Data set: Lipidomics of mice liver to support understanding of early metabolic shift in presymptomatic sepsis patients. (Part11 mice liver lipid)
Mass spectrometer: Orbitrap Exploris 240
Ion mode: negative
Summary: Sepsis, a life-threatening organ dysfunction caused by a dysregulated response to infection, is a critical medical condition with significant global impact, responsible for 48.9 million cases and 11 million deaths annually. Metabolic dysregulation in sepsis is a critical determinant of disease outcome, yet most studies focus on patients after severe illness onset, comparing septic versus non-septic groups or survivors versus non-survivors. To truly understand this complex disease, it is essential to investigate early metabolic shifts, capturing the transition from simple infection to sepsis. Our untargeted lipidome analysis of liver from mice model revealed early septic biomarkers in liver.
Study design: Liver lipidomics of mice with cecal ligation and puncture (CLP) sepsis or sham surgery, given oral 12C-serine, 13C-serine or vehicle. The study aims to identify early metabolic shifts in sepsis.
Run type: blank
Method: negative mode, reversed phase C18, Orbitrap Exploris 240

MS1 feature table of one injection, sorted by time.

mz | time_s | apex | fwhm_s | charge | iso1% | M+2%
556.872 | 851 | 2.5e4 | 5 | - | - | -
626.794 | 851 | 3.1e4 | 7 | - | - | -
1321.332 | 852 | 4.8e4 | 3 | 1 | 102 | 107
782.761 | 852 | 2.6e4 | 5 | - | - | -
229.874 | 852 | 2.5e4 | 9 | - | - | -
1391.294 | 853 | 5.2e4 | 5 | - | - | -
729.828 | 853 | 3.0e4 | 20 | - | - | -
650.567 | 853 | 2.7e4 | 11 | - | - | -
854.830 | 853 | 2.5e4 | 18 | - | - | -
380.863 | 854 | 2.6e4 | 13 | - | - | -
461.159 | 855 | 2.5e4 | 7 | - | - | -
686.832 | 856 | 2.6e4 | 21 | - | - | -
393.893 | 856 | 2.6e4 | 19 | - | - | -
682.818 | 856 | 2.6e4 | 15 | - | - | -
764.779 | 856 | 2.5e4 | 23 | - | - | -
526.853 | 857 | 3.9e4 | 21 | - | - | -
407.187 | 857 | 3.2e4 | 38 | - | - | -
556.873 | 857 | 2.7e4 | 7 | - | - | -
488.886 | 858 | 2.8e4 | 14 | - | - | -
507.875 | 858 | 3.3e4 | 28 | - | - | -
581.563 | 860 | 3.4e4 | 3 | - | - | -
202.940 | 860 | 3.0e4 | 10 | - | - | -
355.100 | 860 | 2.6e4 | 7 | - | - | -
832.768 | 860 | 2.5e4 | 7 | - | - | -
765.625 | 860 | 3.9e4 | 8 | - | - | -
797.382 | 860 | 3.7e4 | 3 | - | - | -
342.947 | 860 | 2.6e4 | 8 | - | - | -
838.785 | 861 | 3.6e4 | 30 | - | - | -
379.921 | 861 | 2.9e4 | 5 | - | - | -
515.897 | 861 | 2.6e4 | 53 | - | - | -
583.885 | 861 | 2.5e4 | 21 | - | - | -
770.797 | 862 | 4.3e4 | 38 | - | - | -
754.657 | 862 | 4.0e4 | 4 | - | - | -
700.795 | 862 | 3.1e4 | 12 | - | - | -
392.856 | 862 | 2.7e4 | 4 | - | - | -
547.858 | 862 | 2.4e4 | 4 | - | - | -
720.789 | 862 | 2.9e4 | 13 | - | - | -
550.858 | 862 | 2.6e4 | 22 | - | - | -
556.808 | 862 | 2.5e4 | 16 | - | - | -
744.628 | 863 | 2.6e4 | 5 | - | - | -
797.814 | 864 | 2.6e4 | 17 | - | - | -
788.773 | 864 | 2.6e4 | 5 | - | - | -
297.003 | 864 | 2.5e4 | 28 | - | - | -
325.906 | 865 | 3.0e4 | 13 | - | - | -
414.882 | 865 | 2.7e4 | 7 | - | - | -
718.788 | 866 | 3.4e4 | 8 | - | - | -
1465.318 | 866 | 3.3e4 | 3 | - | - | -
728.641 | 866 | 2.7e4 | 3 | - | - | -
340.203 | 866 | 2.6e4 | 65 | - | - | -
1395.344 | 866 | 4.2e4 | 3 | 1 | 67 | 78
806.626 | 867 | 2.5e4 | 9 | - | - | -
1466.314 | 868 | 4.8e4 | 4 | 1 | 135 | 68
622.535 | 868 | 3.7e4 | 41 | - | - | -
764.848 | 868 | 3.0e4 | 15 | - | - | -
864.788 | 868 | 2.7e4 | 13 | - | - | -
624.795 | 868 | 2.6e4 | 5 | - | - | -
355.100 | 868 | 2.6e4 | 16 | - | - | -
286.922 | 869 | 2.8e4 | 26 | - | - | -
691.537 | 870 | 4.3e4 | 29 | - | - | -
860.778 | 870 | 3.1e4 | 23 | - | - | -
692.783 | 870 | 2.6e4 | 10 | - | - | -
652.800 | 870 | 2.5e4 | 9 | - | - | -
768.785 | 870 | 3.4e4 | 5 | - | - | -
658.811 | 870 | 2.6e4 | 9 | - | - | -
366.874 | 870 | 2.5e4 | 21 | - | - | -
556.874 | 871 | 2.9e4 | 9 | - | - | -
725.814 | 871 | 2.7e4 | 19 | - | - | -
688.834 | 871 | 2.5e4 | 7 | - | - | -
324.869 | 871 | 2.5e4 | 9 | - | - | -
444.891 | 872 | 4.1e4 | 15 | - | - | -
735.844 | 872 | 3.8e4 | 14 | - | - | -
365.140 | 872 | 2.8e4 | 35 | - | - | -
622.857 | 872 | 2.5e4 | 17 | - | - | -
244.895 | 872 | 2.4e4 | 5 | - | - | -
292.870 | 872 | 2.7e4 | 37 | - | - | -
646.788 | 872 | 2.6e4 | 23 | - | - | -
593.122 | 872 | 2.6e4 | 3 | - | - | -
393.893 | 872 | 2.5e4 | 22 | - | - | -
512.167 | 874 | 3.0e4 | 10 | - | - | -
710.826 | 874 | 2.8e4 | 9 | - | - | -
482.869 | 874 | 3.6e4 | 16 | - | - | -
520.838 | 874 | 3.2e4 | 27 | - | - | -
696.792 | 874 | 3.2e4 | 6 | - | - | -
214.849 | 874 | 3.0e4 | 21 | - | - | -
620.844 | 874 | 2.7e4 | 10 | - | - | -
906.774 | 875 | 3.7e4 | 3 | - | - | -
394.853 | 875 | 2.6e4 | 11 | - | - | -
305.215 | 875 | 2.6e4 | 22 | - | - | -
632.808 | 876 | 2.6e4 | 27 | - | - | -
663.843 | 876 | 2.5e4 | 6 | - | - | -
724.872 | 876 | 3.9e4 | 7 | - | - | -
401.882 | 876 | 2.4e4 | 5 | - | - | -
700.795 | 877 | 3.0e4 | 29 | - | - | -
584.812 | 877 | 2.7e4 | 17 | - | - | -
387.876 | 877 | 2.5e4 | 37 | - | - | -
860.777 | 878 | 3.0e4 | 7 | - | - | -
512.879 | 879 | 3.1e4 | 18 | - | - | -
774.810 | 879 | 3.0e4 | 10 | - | - | -
328.904 | 880 | 2.5e4 | 11 | - | - | -
550.858 | 880 | 2.9e4 | 12 | - | - | -
593.122 | 880 | 2.6e4 | 12 | - | - | -
854.761 | 881 | 2.8e4 | 11 | - | - | -
637.589 | 882 | 3.8e4 | 10 | - | - | -
469.870 | 882 | 3.1e4 | 79 | - | - | -
552.856 | 882 | 2.5e4 | 53 | - | - | -
452.863 | 883 | 3.2e4 | 14 | - | - | -
219.892 | 883 | 2.5e4 | 23 | - | - | -
729.827 | 883 | 2.5e4 | 3 | - | - | -
228.962 | 884 | 3.6e4 | 11 | - | - | -
803.831 | 884 | 3.3e4 | 5 | - | - | -
728.637 | 884 | 2.7e4 | 13 | - | - | -
390.892 | 885 | 3.1e4 | 38 | - | - | -
244.888 | 886 | 3.9e4 | 84 | - | - | -
537.858 | 886 | 3.8e4 | 44 | - | - | -
249.905 | 886 | 2.8e4 | 23 | - | - | -
793.801 | 887 | 3.1e4 | 9 | - | - | -
793.656 | 887 | 3.1e4 | 11 | - | - | -
310.905 | 887 | 2.4e4 | 6 | - | - | -
620.844 | 888 | 3.4e4 | 30 | - | - | -
227.494 | 888 | 2.5e4 | 69 | - | - | -
720.789 | 888 | 3.0e4 | 18 | - | - | -
722.417 | 889 | 3.2e4 | 67 | - | - | -
575.862 | 889 | 2.6e4 | 11 | - | - | -
561.229 | 889 | 2.4e4 | 14 | - | - | -
760.768 | 890 | 3.8e4 | 6 | - | - | -
786.775 | 890 | 3.1e4 | 7 | - | - | -
457.879 | 890 | 2.6e4 | 11 | - | - | -
825.414 | 890 | 4.4e4 | 3 | - | - | -
482.870 | 890 | 3.3e4 | 11 | - | - | -
626.584 | 890 | 3.2e4 | 3 | - | - | -
414.882 | 890 | 3.1e4 | 4 | - | - | -
694.782 | 890 | 2.8e4 | 10 | - | - | -
305.936 | 890 | 2.5e4 | 39 | - | - | -
379.920 | 891 | 3.1e4 | 7 | - | - | -
719.798 | 891 | 2.5e4 | 8 | - | - | -
414.912 | 892 | 2.7e4 | 17 | - | - | -
311.934 | 892 | 2.7e4 | 54 | - | - | -
203.060 | 892 | 2.6e4 | 40 | - | - | -
453.867 | 893 | 3.7e4 | 17 | - | - | -
391.031 | 893 | 3.6e4 | 53 | - | - | -
714.776 | 893 | 3.5e4 | 31 | - | - | -
593.123 | 893 | 2.7e4 | 25 | - | - | -
447.144 | 893 | 2.7e4 | 22 | - | - | -
756.671 | 895 | 2.9e4 | 20 | 1 | 65 | -
746.643 | 895 | 2.8e4 | 9 | - | - | -
297.869 | 895 | 2.6e4 | 26 | - | - | -
512.166 | 896 | 3.0e4 | 57 | - | - | -
631.820 | 896 | 3.2e4 | 32 | - | - | -
776.572 | 896 | 3.2e4 | 10 | - | - | -
297.003 | 896 | 2.7e4 | 42 | - | - | -
673.873 | 897 | 2.5e4 | 12 | - | - | -
246.965 | 897 | 2.4e4 | 38 | - | - | -
593.853 | 898 | 3.0e4 | 13 | - | - | -
682.819 | 898 | 2.7e4 | 15 | - | - | -
833.540 | 898 | 2.5e4 | 9 | - | - | -
457.879 | 898 | 2.8e4 | 30 | - | - | -
842.796 | 898 | 2.7e4 | 12 | - | - | -
550.858 | 898 | 2.5e4 | 19 | - | - | -
390.892 | 899 | 3.8e4 | 42 | - | - | -
296.951 | 899 | 2.8e4 | 13 | - | - | -
876.590 | 899 | 2.5e4 | 23 | - | - | -
798.806 | 900 | 2.6e4 | 17 | - | - | -
628.873 | 901 | 4.7e4 | 20 | - | - | -
838.784 | 901 | 3.6e4 | 8 | - | - | -
239.949 | 901 | 3.5e4 | 16 | - | - | -
272.959 | 901 | 2.8e4 | 44 | - | - | -
200.859 | 901 | 2.5e4 | 10 | - | - | -
875.587 | 902 | 3.4e4 | 9 | - | - | -
806.626 | 902 | 3.3e4 | 28 | - | - | -
547.857 | 902 | 2.5e4 | 23 | - | - | -
317.892 | 903 | 3.8e4 | 17 | - | - | -
507.875 | 903 | 3.7e4 | 12 | - | - | -
584.814 | 903 | 2.9e4 | 6 | - | - | -
299.866 | 903 | 2.9e4 | 26 | - | - | -
208.936 | 903 | 2.7e4 | 30 | - | - | -
786.775 | 903 | 2.7e4 | 8 | - | - | -
485.887 | 904 | 2.6e4 | 19 | - | - | -
782.761 | 905 | 2.9e4 | 30 | - | - | -
762.768 | 905 | 2.6e4 | 9 | - | - | -
414.882 | 905 | 2.5e4 | 15 | - | - | -
564.820 | 905 | 3.6e4 | 52 | - | - | -
870.805 | 905 | 3.3e4 | 6 | - | - | -
344.135 | 906 | 2.9e4 | 27 | - | - | -
730.648 | 906 | 2.7e4 | 3 | - | - | -
860.777 | 907 | 3.4e4 | 12 | - | - | -
740.678 | 907 | 3.5e4 | 9 | - | - | -
553.874 | 907 | 2.9e4 | 7 | - | - | -
460.104 | 909 | 3.6e4 | 15 | - | - | -
292.870 | 909 | 2.5e4 | 40 | - | - | -
856.765 | 909 | 2.9e4 | 10 | - | - | -
750.807 | 909 | 2.8e4 | 22 | - | - | -
706.819 | 910 | 2.7e4 | 13 | - | - | -
848.813 | 911 | 4.9e4 | 70 | - | - | -
652.801 | 911 | 2.7e4 | 13 | - | - | -
688.832 | 911 | 2.6e4 | 35 | - | - | -
796.801 | 911 | 2.5e4 | 20 | - | - | -
818.793 | 912 | 2.9e4 | 9 | - | - | -
729.178 | 913 | 2.7e4 | 4 | - | - | -
778.812 | 913 | 2.8e4 | 24 | - | - | -
218.934 | 914 | 2.8e4 | 64 | - | - | -
